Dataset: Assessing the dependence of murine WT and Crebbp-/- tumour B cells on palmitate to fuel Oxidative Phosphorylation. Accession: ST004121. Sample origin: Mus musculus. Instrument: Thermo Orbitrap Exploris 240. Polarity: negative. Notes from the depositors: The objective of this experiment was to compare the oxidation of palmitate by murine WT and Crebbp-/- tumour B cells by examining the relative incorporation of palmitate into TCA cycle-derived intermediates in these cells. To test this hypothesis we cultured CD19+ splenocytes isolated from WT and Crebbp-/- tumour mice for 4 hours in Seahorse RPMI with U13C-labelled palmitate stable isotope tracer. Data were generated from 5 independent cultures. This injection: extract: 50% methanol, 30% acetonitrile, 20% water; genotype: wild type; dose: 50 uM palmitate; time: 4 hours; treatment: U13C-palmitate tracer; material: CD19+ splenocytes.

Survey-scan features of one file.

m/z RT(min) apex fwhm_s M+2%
240.022 18.99 4.2e4 153 -
148.962 19.01 3.4e4 76 -
268.071 19.04 8.6e4 89 -
140.966 19.04 6.5e4 190 -
188.954 19.04 5.1e4 150 -
124.040 19.07 6.1e4 265 -
135.093 19.09 5.9e5 5 -
180.958 19.09 1.2e5 203 -
266.038 19.09 4.0e4 122 -
91.022 19.10 5.1e5 14 -
330.009 19.10 3.7e4 32 -
264.037 19.12 5.1e4 116 -
74.025 19.14 1.3e5 323 -
117.929 19.14 8.7e4 5 -
118.918 19.14 4.1e4 54 -
305.994 19.19 5.2e4 178 -
140.025 19.20 6.2e5 12 -
473.283 19.20 1.1e5 19 -
411.959 19.20 3.5e4 19 -
195.906 19.22 4.3e5 4 -
165.021 19.22 2.6e5 13 -
272.883 19.22 1.9e5 4 -
192.911 19.22 1.5e5 4 -
196.903 19.22 5.0e4 4 -
141.021 19.22 4.6e4 14 -
118.041 19.22 3.3e4 257 -
166.016 19.23 8.8e4 22 -
308.057 19.23 6.3e4 31 -
237.124 19.25 6.1e5 186 -
154.947 19.25 2.3e5 30 -
221.155 19.25 1.9e5 18 -
406.902 19.25 1.2e5 148 -
377.983 19.25 6.7e4 31 -
190.016 19.25 5.9e4 21 -
226.181 19.25 5.6e4 18 -
361.260 19.25 5.1e4 17 -
224.916 19.25 4.1e4 19 -
294.904 19.25 3.6e4 27 -
162.960 19.26 1.7e5 35 -
328.925 19.26 1.7e5 193 -
